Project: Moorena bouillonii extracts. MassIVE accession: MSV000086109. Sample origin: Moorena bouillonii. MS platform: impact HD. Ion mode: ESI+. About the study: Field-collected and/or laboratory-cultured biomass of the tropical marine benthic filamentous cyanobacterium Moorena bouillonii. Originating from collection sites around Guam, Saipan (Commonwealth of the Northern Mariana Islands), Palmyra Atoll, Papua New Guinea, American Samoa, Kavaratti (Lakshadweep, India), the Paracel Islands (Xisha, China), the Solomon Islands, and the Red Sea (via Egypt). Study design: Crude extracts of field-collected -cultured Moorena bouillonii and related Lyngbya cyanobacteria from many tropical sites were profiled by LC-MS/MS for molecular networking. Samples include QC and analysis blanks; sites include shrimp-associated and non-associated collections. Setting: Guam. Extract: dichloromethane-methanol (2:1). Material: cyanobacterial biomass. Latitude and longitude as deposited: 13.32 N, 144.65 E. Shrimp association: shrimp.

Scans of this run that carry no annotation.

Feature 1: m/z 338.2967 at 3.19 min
large (over 40%): 88.0811. medium (10 to 40%): 95.0558	278.2730	81.0383	252.2186	156.1167	338.2967	170.1336	147.0932	71.0517	121.0750	135.0920	254.2331	123.0907.

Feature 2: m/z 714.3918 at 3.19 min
large (over 40%): 236.0765	306.1228	433.2281. medium (10 to 40%): 560.3314	434.2307	237.0797	307.1260	561.3341. small (up to 10%): 254.0876	121.0388	435.2352	562.3373	192.0831.

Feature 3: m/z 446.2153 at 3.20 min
large (over 40%): 410.2370	374.2600. medium (10 to 40%): 412.2347	411.2402	394.1897	408.2204	375.2621	384.2597. small (up to 10%): 105.0419	410.1893	372.2432	430.1682	413.2332	428.3475.

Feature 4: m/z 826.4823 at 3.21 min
large (over 40%): 383.2832	444.1905	156.0796	256.1770. medium (10 to 40%): 571.2938	359.1346	213.1427	384.2866	116.0436	826.4817	445.1938	128.0817	572.2969	243.1556.

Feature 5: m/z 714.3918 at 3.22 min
large (over 40%): 236.0765	306.1227	433.2279. medium (10 to 40%): 560.3325	434.2322	237.0802	307.1265	561.3349. small (up to 10%): 254.0882	121.0383	360.2791	192.0831	435.2365.

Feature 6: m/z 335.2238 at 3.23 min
large (over 40%): 222.1320. medium (10 to 40%): 88.0809	95.0557	109.0733	194.1355	223.1350	207.0807	81.0380. small (up to 10%): 278.2733	156.1163	107.0582	252.2164	121.0752	123.0910.

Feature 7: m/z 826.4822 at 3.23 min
large (over 40%): 383.2835	444.1906	156.0797	256.1769. medium (10 to 40%): 571.2939	359.1346	213.1428	384.2872	116.0436	826.4816	128.0813	445.1944	243.1552	572.2971.

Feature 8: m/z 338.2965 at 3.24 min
large (over 40%): 88.0813. medium (10 to 40%): 95.0554	278.2713	156.1153	81.0380	109.0737	338.2988	223.1361	121.0746	147.0927	170.1339	184.1490	71.0519	254.2329.

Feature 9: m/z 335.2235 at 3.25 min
large (over 40%): 222.1324. medium (10 to 40%): 95.0559	194.1356	109.0736	88.0811	223.1378	81.0380. small (up to 10%): 278.2728	105.0408	119.0590	71.0513	121.0757	67.0211	147.0930.

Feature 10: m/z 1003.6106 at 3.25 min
large (over 40%): 335.2237	222.1326. medium (10 to 40%): 336.2271. small (up to 10%): 223.1357	545.3687	658.4562	437.3065	324.2177	337.2289	194.1357	546.3703.

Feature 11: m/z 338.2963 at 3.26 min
large (over 40%): 88.0813. medium (10 to 40%): 95.0553	278.2719	81.0377	156.1159	224.1850	338.2984	109.0728	170.1333	107.0577	71.0517	121.0752	93.0396	252.2193.

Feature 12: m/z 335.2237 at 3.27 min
large (over 40%): 222.1319	88.0809. medium (10 to 40%): 95.0558	109.0732	194.1352	81.0374	224.1847	278.2702	67.0197. small (up to 10%): 223.1371	170.1319	121.0750	123.0906	107.0574.

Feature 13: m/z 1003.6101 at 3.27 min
large (over 40%): 335.2237	222.1328. medium (10 to 40%): 336.2275. small (up to 10%): 223.1360	545.3678	324.2185	658.4550	437.3079	337.2296	849.5519	546.3715.

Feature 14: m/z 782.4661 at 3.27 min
large (over 40%): 324.2189	437.3076. medium (10 to 40%): 211.1270	628.4067	438.3100	394.2657	325.2213	196.1147	126.0299	629.4096. small (up to 10%): 274.1305	142.0629	395.2683	212.1306.

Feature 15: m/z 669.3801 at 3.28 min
large (over 40%): 142.0625	324.2186	114.0640	515.3204. medium (10 to 40%): 220.0802	211.1273	255.1569	402.2339	325.2231	196.1156	516.3233	192.0823. small (up to 10%): 195.1312	143.0651.

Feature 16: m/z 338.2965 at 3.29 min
large (over 40%): 88.0810. medium (10 to 40%): 95.0558	109.0734	278.2717	338.2974	81.0378	224.1842	170.1328	93.0401	71.0511	226.2002	135.0930	156.1165	107.0572.

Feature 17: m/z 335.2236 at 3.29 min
large (over 40%): 222.1324	95.0553. medium (10 to 40%): 88.0808	109.0733	194.1359	278.2720	223.1361	71.0515. small (up to 10%): 156.1157	170.1355	226.2021	81.0380	93.0394	137.0724.

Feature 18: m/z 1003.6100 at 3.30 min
large (over 40%): 335.2237	222.1328. medium (10 to 40%): 336.2268. small (up to 10%): 545.3672	223.1359	324.2194	437.3095	658.4529	337.2307.

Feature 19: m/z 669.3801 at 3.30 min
large (over 40%): 142.0623	324.2186	114.0636	515.3212. medium (10 to 40%): 220.0810	255.1565	211.1270	192.0834	402.2317	196.1156	516.3254	325.2211	195.1329. small (up to 10%): 164.0844.

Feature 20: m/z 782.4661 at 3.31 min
large (over 40%): 324.2185	437.3069. medium (10 to 40%): 211.1268	394.2651	628.4086	438.3094	325.2206	274.1315	126.0294. small (up to 10%): 142.0627	395.2673	629.4122	196.1148	779.4583.

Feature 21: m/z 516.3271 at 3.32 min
large (over 40%): 428.2717	516.3270. medium (10 to 40%): 429.2749	306.1931	396.2440. small (up to 10%): 391.2383	307.1963	398.2248	397.2478	430.2790	292.1768	222.1320	382.2274	232.1510.

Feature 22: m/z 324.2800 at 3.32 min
large (over 40%): 72.0102	95.0553	182.1334	200.1459. medium (10 to 40%): 114.0644	109.0731	322.3001	184.1509	156.1152	170.1322	67.0194	81.0363	93.0399	91.0230.

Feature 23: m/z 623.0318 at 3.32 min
large (over 40%): 623.0312	540.0039. medium (10 to 40%): 477.9856	558.0152	393.9637	475.9892	455.9825	415.9673	413.9703. small (up to 10%): 541.0059	331.9442	351.9514	289.9304	457.9784.

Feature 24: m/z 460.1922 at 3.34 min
large (over 40%): 390.1889	392.1865	354.2110. medium (10 to 40%): 404.2052	120.0753	391.1917	406.2028	368.2281	428.1638	426.1662	393.1891	356.2084	355.2141. small (up to 10%): 394.1859.

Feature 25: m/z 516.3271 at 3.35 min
large (over 40%): 428.2713	516.3271. medium (10 to 40%): 429.2749	306.1930	396.2445	391.2381. small (up to 10%): 307.1970	397.2476	292.1778	392.2424	430.2776	398.2284	382.2293	232.1526.

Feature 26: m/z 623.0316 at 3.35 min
large (over 40%): 623.0307	540.0032. medium (10 to 40%): 477.9849	558.0146	475.9894	393.9644	455.9825	413.9706. small (up to 10%): 415.9671	331.9440	541.0060	351.9519	457.9796	289.9306.

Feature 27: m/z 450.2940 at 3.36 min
large (over 40%): 348.2811	137.0213	364.2766	120.0753. medium (10 to 40%): 184.0773	394.1890	362.2975	378.2914	447.3324	349.2842	146.0575	384.2586	186.0931	365.2799.

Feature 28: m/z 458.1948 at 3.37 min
large (over 40%): 390.1891	392.1865	354.2111. medium (10 to 40%): 404.2056	120.0754	391.1924	406.2027	368.2279	428.1639	426.1676	356.2092	355.2147. small (up to 10%): 405.2088	393.1893.

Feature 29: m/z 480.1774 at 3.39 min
large (over 40%): 408.2211. medium (10 to 40%): 444.1994	410.2198	409.2246	446.1968. small (up to 10%): 372.2430	445.2029	411.2240	428.1514	447.2005	178.1024	373.2487.

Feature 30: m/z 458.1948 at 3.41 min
large (over 40%): 390.1892	392.1866	354.2113. medium (10 to 40%): 404.2053	120.0755	391.1929	406.2021	426.1676	428.1640	368.2277	356.2088	355.2144. small (up to 10%): 405.2081	393.1911.

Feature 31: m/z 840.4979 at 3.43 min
large (over 40%): 397.2997	444.1905	156.0797	571.2938. medium (10 to 40%): 270.1934	840.4976	359.1345	398.3031	213.1426	445.1936	572.2967	243.1560	116.0435	482.3552.

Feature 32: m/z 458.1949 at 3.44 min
large (over 40%): 390.1896	392.1865	354.2112. medium (10 to 40%): 404.2058	120.0752	391.1930	406.2035	426.1675	428.1643	368.2273	356.2094	355.2153. small (up to 10%): 405.2083	422.2171.

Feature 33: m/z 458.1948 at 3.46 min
large (over 40%): 390.1895	392.1865	354.2114. medium (10 to 40%): 404.2064	120.0754	406.2029	391.1927	426.1665	368.2269	428.1634	355.2146	356.2111. small (up to 10%): 422.2172	393.1886.

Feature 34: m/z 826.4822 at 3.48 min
large (over 40%): 444.1907	270.1936	359.1348. medium (10 to 40%): 445.1938	116.0436	557.2775	331.1382	826.4816. small (up to 10%): 360.1377	271.1970	446.1910	598.3306	558.2809	513.2770.

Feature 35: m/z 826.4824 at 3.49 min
large (over 40%): 444.1909	270.1937	359.1346. medium (10 to 40%): 445.1944	116.0436	557.2779	331.1385	826.4816. small (up to 10%): 360.1376	271.1971	446.1922	513.2765	598.3312	182.0441.

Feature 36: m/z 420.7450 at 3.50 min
large (over 40%): 100.0830	182.0434. medium (10 to 40%): 116.0437	331.1382	397.2997	359.1341	121.0384	270.1934	243.1555	137.1086	201.1059. small (up to 10%): 391.1994	332.1412	355.2504.

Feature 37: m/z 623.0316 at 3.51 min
large (over 40%): 623.0320	540.0045. medium (10 to 40%): 477.9850	558.0164	475.9902	393.9634	455.9822	413.9703	415.9668. small (up to 10%): 331.9431	541.0062	351.9514	289.9309	457.9777.

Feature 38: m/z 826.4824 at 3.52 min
large (over 40%): 444.1906	270.1933	359.1345. medium (10 to 40%): 445.1941	116.0436	557.2776	331.1382	826.4819. small (up to 10%): 360.1379	271.1969	446.1910	513.2754	182.0437	598.3308.

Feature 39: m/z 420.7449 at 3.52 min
large (over 40%): 100.0829	182.0434. medium (10 to 40%): 331.1382	116.0435	397.2986	359.1338	270.1939	121.0385	243.1562	137.1081	391.1986	201.1050	313.1477	355.2514.

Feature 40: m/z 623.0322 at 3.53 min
large (over 40%): 623.0315	540.0048. medium (10 to 40%): 477.9856	558.0151	393.9636	455.9827	475.9890	415.9674. small (up to 10%): 413.9703	541.0076	331.9440	351.9516	457.9778	329.9500.

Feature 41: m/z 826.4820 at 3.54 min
large (over 40%): 444.1904	270.1934	359.1345. medium (10 to 40%): 445.1937	116.0437	557.2776	331.1384	826.4813	360.1371. small (up to 10%): 271.1968	446.1914	182.0438	513.2757	598.3300.

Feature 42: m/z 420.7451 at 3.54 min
large (over 40%): 100.0830	182.0435. medium (10 to 40%): 116.0437	331.1378	391.1981	397.2995	359.1340	137.1079	382.3246	313.1488	121.0384	270.1934	243.1558	102.0626.

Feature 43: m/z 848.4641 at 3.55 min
large (over 40%): 848.4646. medium (10 to 40%): 694.3264. small (up to 10%): 695.3297	696.3326	597.2702	845.4976	551.2654	697.3313	399.3061	598.2767.

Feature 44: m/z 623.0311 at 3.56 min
large (over 40%): 623.0316	540.0045. medium (10 to 40%): 477.9859	558.0143	393.9651	475.9900	455.9835	413.9719	415.9675. small (up to 10%): 331.9451	541.0067	351.9525	289.9321	457.9781.

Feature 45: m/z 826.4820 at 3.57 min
large (over 40%): 444.1906	270.1934	359.1343. medium (10 to 40%): 445.1938	116.0436	557.2777	331.1380	826.4810. small (up to 10%): 360.1375	271.1968	182.0440	446.1914	513.2749	598.3309.

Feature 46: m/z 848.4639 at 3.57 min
large (over 40%): 848.4639. medium (10 to 40%): 694.3256. small (up to 10%): 695.3300	696.3289	597.2746	551.2639	697.3320	598.2720	764.4079.

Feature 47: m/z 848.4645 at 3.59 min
large (over 40%): 848.4636. medium (10 to 40%): 694.3266. small (up to 10%): 695.3304	696.3296	597.2716	846.4420	764.4106	846.3329	551.2628	171.9852	184.0238	765.4096	376.2762	420.3022.

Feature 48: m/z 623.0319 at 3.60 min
large (over 40%): 623.0317	540.0040. medium (10 to 40%): 477.9859	558.0151	475.9904	393.9644	455.9829	413.9712	415.9667	331.9443. small (up to 10%): 541.0073	351.9528	457.9795	289.9332.

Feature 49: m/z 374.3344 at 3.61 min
large (over 40%): 148.0890	105.0413. medium (10 to 40%): 149.0924. small (up to 10%): 106.0447.

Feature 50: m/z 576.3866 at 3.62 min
large (over 40%): 576.3860. medium (10 to 40%): 428.2723	544.3585	460.2998. small (up to 10%): 429.2758	545.3619	306.1933	461.3026	416.3074	348.2066	400.2733	574.3702	252.1808	546.3683.

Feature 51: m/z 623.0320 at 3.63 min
large (over 40%): 623.0319	540.0040. medium (10 to 40%): 477.9861	558.0153	393.9632	475.9897	455.9837	413.9713	415.9673. small (up to 10%): 331.9440	541.0059	289.9317	351.9532	457.9788.

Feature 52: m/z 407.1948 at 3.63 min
large (over 40%): 105.0413	105.0051. medium (10 to 40%): 303.1271	251.0917	407.1949	225.0752	329.1433. small (up to 10%): 106.0449	106.0084	304.1318	103.0267	252.0958	79.0219	77.0051.

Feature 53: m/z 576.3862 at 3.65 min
large (over 40%): 576.3858. medium (10 to 40%): 428.2723	544.3589	460.2991. small (up to 10%): 545.3625	429.2758	306.1935	461.3029	400.2751	416.3092	348.2062	546.3654	430.2783	307.1967.

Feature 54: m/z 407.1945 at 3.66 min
large (over 40%): 105.0049	105.0414. medium (10 to 40%): 303.1262	407.1948	251.0924. small (up to 10%): 225.0744	106.0449	329.1447	106.0089	304.1313	252.0951	103.0245	95.0195	199.0570.

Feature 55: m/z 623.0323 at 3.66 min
large (over 40%): 623.0323	540.0042. medium (10 to 40%): 477.9857	558.0150	393.9638	475.9901	455.9834	413.9709	415.9670. small (up to 10%): 331.9443	541.0083	351.9520	457.9791	289.9318.

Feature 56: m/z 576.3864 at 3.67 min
large (over 40%): 576.3857. medium (10 to 40%): 428.2720	544.3588	460.2990	429.2755. small (up to 10%): 545.3623	306.1935	461.3024	416.3073	400.2767	348.2054	546.3653	430.2783	307.1964.

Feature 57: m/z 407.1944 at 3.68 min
large (over 40%): 105.0050	105.0412. medium (10 to 40%): 303.1270	251.0925	407.1928	225.0739. small (up to 10%): 106.0089	106.0445	329.1445	304.1294	252.0962	77.0061	103.0256.

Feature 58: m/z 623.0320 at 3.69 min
large (over 40%): 623.0317	540.0038. medium (10 to 40%): 477.9859	558.0152	393.9645	455.9841	475.9896	415.9677	413.9703. small (up to 10%): 331.9438	541.0081	351.9511	289.9322	457.9790.

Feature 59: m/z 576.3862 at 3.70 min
large (over 40%): 576.3864. medium (10 to 40%): 428.2724	544.3594	460.2999	429.2754	545.3629. small (up to 10%): 306.1933	461.3033	400.2766	416.3073	348.2061	546.3657	307.1972	574.3705.

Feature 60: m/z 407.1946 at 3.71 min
large (over 40%): 105.0050	105.0412. medium (10 to 40%): 303.1274	407.1934	251.0929. small (up to 10%): 106.0082	106.0440	225.0746	329.1441	304.1320	252.0947	103.0244	330.1491	95.0195.

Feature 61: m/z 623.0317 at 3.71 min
large (over 40%): 623.0313	540.0043. medium (10 to 40%): 477.9854	558.0156	393.9640	475.9894	455.9832	413.9714	415.9665. small (up to 10%): 541.0071	331.9449	351.9508	289.9315	457.9794.

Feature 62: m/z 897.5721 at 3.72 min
large (over 40%): 897.5714. medium (10 to 40%): 894.4690	895.4760. small (up to 10%): 576.3870	766.4726	671.4005	784.4899	577.3875	480.2444	767.4822	672.4008	785.4847	751.4265	598.2916.

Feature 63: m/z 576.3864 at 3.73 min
large (over 40%): 576.3860. medium (10 to 40%): 428.2719	544.3596	460.2992	429.2758. small (up to 10%): 545.3627	306.1937	461.3022	574.3703	400.2766	416.3077	348.2064	546.3650	430.2785.

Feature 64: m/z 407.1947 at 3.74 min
large (over 40%): 105.0412	105.0051. medium (10 to 40%): 303.1264	251.0926	407.1927	225.0748. small (up to 10%): 106.0081	106.0456	103.0257	329.1420	304.1299	173.0396	252.0965	404.3436.

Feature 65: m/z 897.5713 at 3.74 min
large (over 40%): 894.4689	897.5718	895.4718. medium (10 to 40%): 576.3860. small (up to 10%): 577.3924	779.4056	671.4006	766.4689	784.4883	780.4171	751.4143	156.0810	498.3019	211.1315.

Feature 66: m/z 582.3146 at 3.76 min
large (over 40%): 582.3146. medium (10 to 40%): 105.0412. small (up to 10%): 478.2487	117.0433	579.3943	106.0448	479.2535	244.0965	580.4022	350.1807	422.2238	480.2548	519.2401	348.1643.

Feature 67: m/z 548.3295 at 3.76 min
large (over 40%): 548.3290. medium (10 to 40%): 478.2504	486.3695	179.0867. small (up to 10%): 487.3710	479.2526	151.0891	546.4269	227.1499	224.1467	178.1002	480.2573	105.0406	388.2418.

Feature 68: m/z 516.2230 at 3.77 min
large (over 40%): 480.2447	195.0441. medium (10 to 40%): 482.2423	308.1647	481.2458	514.3994	453.3875. small (up to 10%): 310.1631	444.2682	309.1681	272.1844	196.0480	120.0757	483.2451.

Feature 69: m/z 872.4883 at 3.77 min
large (over 40%): 872.4899	156.0795	243.1550	397.2987	774.2278	870.2221	630.3235	582.3551. medium (10 to 40%): 776.2271	340.1828	834.2496	775.2256	213.1424	836.2461.

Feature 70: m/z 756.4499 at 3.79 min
large (over 40%): 324.2183	437.3070. medium (10 to 40%): 211.1269	325.2218	438.3107	126.0296	628.4066	196.1147. small (up to 10%): 142.0623	274.1311	212.1311	629.4125	195.1297	193.1148.

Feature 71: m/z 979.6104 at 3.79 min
large (over 40%): 337.2395	224.1483. medium (10 to 40%): 338.2424. small (up to 10%): 225.1518	324.2183	547.3822	437.3074	339.2447.

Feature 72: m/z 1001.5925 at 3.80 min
large (over 40%): 1001.5915. small (up to 10%): 576.3877	509.2779.

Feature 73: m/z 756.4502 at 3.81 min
large (over 40%): 324.2185	437.3070	211.1268. medium (10 to 40%): 325.2227	126.0290	438.3105	628.4073	196.1148. small (up to 10%): 142.0622	274.1319	629.4095	212.1297	86.0652	195.1306.

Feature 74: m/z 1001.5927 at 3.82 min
large (over 40%): 1001.5926. small (up to 10%): 509.2776	509.7776.

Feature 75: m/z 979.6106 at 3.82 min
large (over 40%): 337.2395	224.1484. medium (10 to 40%): 338.2428. small (up to 10%): 225.1520	324.2180	437.3071	547.3829	339.2461	196.1519	660.4713	548.3871.

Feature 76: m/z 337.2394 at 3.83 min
large (over 40%): 224.1475. medium (10 to 40%): 139.0877	196.1511	256.2484	81.0374	225.1508	95.0553. small (up to 10%): 105.0408	121.0754	109.0744	140.0939	147.0950	67.0194	142.0977.

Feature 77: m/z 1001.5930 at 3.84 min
large (over 40%): 1001.5925. small (up to 10%): 337.2395	509.2726.

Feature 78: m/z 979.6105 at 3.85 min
large (over 40%): 337.2396	224.1485. medium (10 to 40%): 338.2427. small (up to 10%): 225.1519	324.2191	547.3842	437.3071	339.2455	660.4724.

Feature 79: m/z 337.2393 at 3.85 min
large (over 40%): 224.1478. medium (10 to 40%): 256.2485	139.0883	196.1511	95.0559	225.1530. small (up to 10%): 121.0734	119.0577	107.0586	69.0353	105.0415	93.0419	79.0234	140.0902.

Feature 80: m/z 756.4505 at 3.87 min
large (over 40%): 324.2181	437.3080	211.1271. medium (10 to 40%): 325.2222	126.0294	438.3107	628.4059	196.1143. small (up to 10%): 98.0304	142.0634	274.1313	629.4122	212.1326	195.1302.

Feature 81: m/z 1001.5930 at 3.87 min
large (over 40%): 1001.5918. medium (10 to 40%): 337.2397	224.1491. small (up to 10%): 338.2408	547.3798	225.1536	437.3050	549.2104	402.2925	324.2202	851.5708	660.4738	509.2791	514.2034.

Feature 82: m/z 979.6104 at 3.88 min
large (over 40%): 337.2393	224.1483. medium (10 to 40%): 338.2425. small (up to 10%): 225.1524	324.2169	437.3058	547.3824	402.2933	548.3852	196.1525	660.4697	530.3383.

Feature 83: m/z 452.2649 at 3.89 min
large (over 40%): 348.2812	384.2596. medium (10 to 40%): 362.2978	120.0754	349.2849	398.2758	386.2576	385.2632	420.2377	416.2861. small (up to 10%): 363.3017	422.2343	400.2734	88.0450.

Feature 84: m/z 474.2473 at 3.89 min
large (over 40%): 402.2917. medium (10 to 40%): 403.2954	438.2694. small (up to 10%): 370.2435	439.2732	440.2693	404.2992	362.2982.

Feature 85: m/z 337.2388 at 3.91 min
large (over 40%): 224.1470. medium (10 to 40%): 139.0879	196.1505	256.2471	225.1519	121.0749	95.0564. small (up to 10%): 69.0353	335.2434	109.0725	235.1156	111.0884	97.0355	335.2263.

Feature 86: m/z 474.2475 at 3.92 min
large (over 40%): 402.2916	438.2691. medium (10 to 40%): 440.2673	403.2947	439.2728. small (up to 10%): 370.2438	441.2713	404.2984	362.2962	372.2404.

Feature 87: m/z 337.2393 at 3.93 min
large (over 40%): 224.1481. medium (10 to 40%): 139.0872	256.2505	196.1495	121.0731. small (up to 10%): 225.1534	93.0396	69.0354	91.0242	109.0708	107.0571	97.0361	105.0431	335.2488.

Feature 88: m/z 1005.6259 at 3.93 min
large (over 40%): 337.2395	224.1484. medium (10 to 40%): 338.2426. small (up to 10%): 225.1521	547.3832	324.2178	437.3067	660.4683	339.2454	851.5663	196.1500.

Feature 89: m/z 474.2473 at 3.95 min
large (over 40%): 438.2696	402.2916. medium (10 to 40%): 440.2677	439.2730	403.2948. small (up to 10%): 441.2700.

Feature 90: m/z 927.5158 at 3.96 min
large (over 40%): 438.2697. medium (10 to 40%): 440.2675	439.2731	474.2473	476.2449	402.2917. small (up to 10%): 441.2705	475.2508	403.2951	477.2480	478.2440.

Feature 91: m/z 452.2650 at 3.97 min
large (over 40%): 384.2595. medium (10 to 40%): 398.2759	386.2575	385.2630	120.0755	348.2812	400.2737	420.2369. small (up to 10%): 416.2866	399.2794	422.2350	362.2978	88.0448	452.2651.
